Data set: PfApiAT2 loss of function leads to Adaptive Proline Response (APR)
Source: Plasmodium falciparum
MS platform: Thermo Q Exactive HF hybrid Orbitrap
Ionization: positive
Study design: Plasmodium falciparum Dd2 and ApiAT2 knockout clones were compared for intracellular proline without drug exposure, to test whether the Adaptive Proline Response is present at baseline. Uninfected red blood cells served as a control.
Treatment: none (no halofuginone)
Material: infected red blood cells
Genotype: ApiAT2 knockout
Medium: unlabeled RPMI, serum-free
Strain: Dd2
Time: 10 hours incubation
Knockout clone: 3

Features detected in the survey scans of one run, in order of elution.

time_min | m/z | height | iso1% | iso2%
1.63 | 691.526 | 2.9e5 | 42 | -
1.63 | 627.535 | 2.8e5 | - | -
1.64 | 617.512 | 2.5e6 | 46 | -
1.64 | 611.543 | 2.4e6 | - | -
1.64 | 680.478 | 2.1e6 | 42 | -
1.64 | 684.554 | 1.9e6 | 55 | -
1.64 | 645.543 | 1.5e6 | 53 | 11
1.64 | 656.524 | 1.2e6 | 42 | -
1.64 | 575.502 | 9.3e5 | 38 | -
1.64 | 621.545 | 8.3e5 | - | -
1.64 | 73.716 | 8.3e5 | - | -
1.64 | 642.514 | 8.2e5 | - | -
1.64 | 626.571 | 8.2e5 | 48 | 14
1.64 | 624.555 | 7.9e5 | 40 | -
1.64 | 338.276 | 7.3e5 | - | -
1.64 | 70.727 | 7.0e5 | - | -
1.64 | 620.532 | 6.3e5 | - | -
1.64 | 682.538 | 5.7e5 | 42 | -
1.64 | 667.527 | 5.1e5 | 54 | -
1.64 | 669.544 | 4.9e5 | 40 | -
1.64 | 708.510 | 4.7e5 | 51 | 19
1.64 | 73.394 | 4.7e5 | - | -
1.64 | 287.236 | 4.6e5 | 24 | -
1.64 | 599.503 | 4.4e5 | 44 | -
1.64 | 610.183 | 3.9e5 | 52 | 47
1.64 | 648.555 | 3.3e5 | - | -
1.64 | 71.063 | 3.3e5 | - | -
1.64 | 596.531 | 3.2e5 | - | -
1.64 | 73.714 | 2.7e5 | - | -
1.64 | 625.519 | 2.7e5 | - | -
1.64 | 70.839 | 2.7e5 | - | -
1.64 | 593.514 | 2.6e5 | - | -
1.64 | 674.570 | 2.6e5 | 56 | 28
1.64 | 693.541 | 2.5e5 | - | -
1.64 | 652.586 | 2.4e5 | - | -
1.64 | 650.570 | 2.4e5 | - | -
1.65 | 601.519 | 1.5e6 | 41 | -
1.65 | 70.951 | 8.1e5 | - | -
1.65 | 665.509 | 7.0e5 | 44 | -
1.65 | 598.540 | 4.9e5 | 36 | -
1.65 | 70.503 | 4.6e5 | - | -
1.65 | 637.482 | 2.8e5 | - | -
1.65 | 641.511 | 1.8e6 | - | -
1.65 | 608.524 | 1.8e6 | 45 | -
1.65 | 619.529 | 1.4e6 | - | -
1.65 | 263.237 | 5.8e5 | - | -
1.65 | 335.257 | 5.4e5 | - | -
1.65 | 361.273 | 5.3e5 | - | -
1.65 | 622.543 | 5.0e5 | - | -
1.65 | 591.498 | 4.3e5 | - | -
1.65 | 327.289 | 4.3e5 | 21 | -
1.65 | 630.509 | 3.0e5 | - | -
1.65 | 676.549 | 2.5e5 | 53 | -
1.65 | 325.273 | 2.4e5 | - | -
1.66 | 615.496 | 1.2e6 | 46 | -
1.66 | 639.496 | 8.6e5 | - | -
1.66 | 595.529 | 7.8e5 | - | -
1.66 | 584.524 | 7.4e5 | 37 | -
1.66 | 536.165 | 4.9e5 | 41 | 36
1.66 | 582.509 | 3.0e5 | 40 | -
1.66 | 359.257 | 2.7e5 | - | -
1.66 | 606.510 | 3.3e5 | 36 | -
1.66 | 652.552 | 2.7e5 | - | -
1.66 | 613.481 | 3.3e5 | 45 | -
1.67 | 311.257 | 5.4e5 | - | -
1.67 | 634.648 | 3.9e5 | 48 | -
1.67 | 575.283 | 2.7e5 | - | -
1.67 | 71.085 | 2.4e5 | - | -
1.68 | 70.810 | 7.3e5 | - | -
1.68 | 468.389 | 6.5e5 | 39 | -
1.68 | 614.440 | 2.6e5 | - | -
1.68 | 70.809 | 2.4e5 | - | -
1.68 | 72.702 | 5.7e5 | - | -
1.68 | 682.362 | 4.2e5 | 42 | -
1.68 | 447.346 | 3.3e5 | 36 | -
1.68 | 473.344 | 3.1e5 | 26 | -
1.68 | 594.524 | 2.7e5 | - | -
1.68 | 628.193 | 2.4e5 | 60 | -
1.69 | 419.315 | 8.3e5 | 33 | -
1.69 | 190.050 | 2.9e5 | - | -
1.70 | 71.085 | 2.8e5 | - | -
1.70 | 545.350 | 4.8e5 | - | -
1.70 | 525.253 | 2.6e5 | 33 | -
1.70 | 431.234 | 1.4e6 | 27 | -
1.70 | 371.100 | 5.5e5 | - | -
1.70 | 167.034 | 5.3e5 | - | -
1.70 | 526.462 | 5.2e5 | 37 | -
1.70 | 371.315 | 4.0e5 | 26 | -
1.71 | 546.345 | 3.7e5 | 39 | -
1.71 | 560.385 | 3.4e5 | 39 | -
1.71 | 249.184 | 3.0e5 | - | -
1.71 | 393.205 | 2.8e5 | - | -
1.71 | 377.228 | 6.1e5 | 22 | -
1.72 | 429.372 | 2.3e6 | 35 | 6
1.72 | 403.232 | 8.3e5 | 19 | -
1.72 | 71.086 | 2.5e5 | - | -
1.72 | 361.221 | 2.5e5 | - | -
1.73 | 223.063 | 3.3e5 | - | -
1.73 | 279.159 | 1.3e6 | 19 | -
1.73 | 172.115 | 1.2e6 | 10 | -
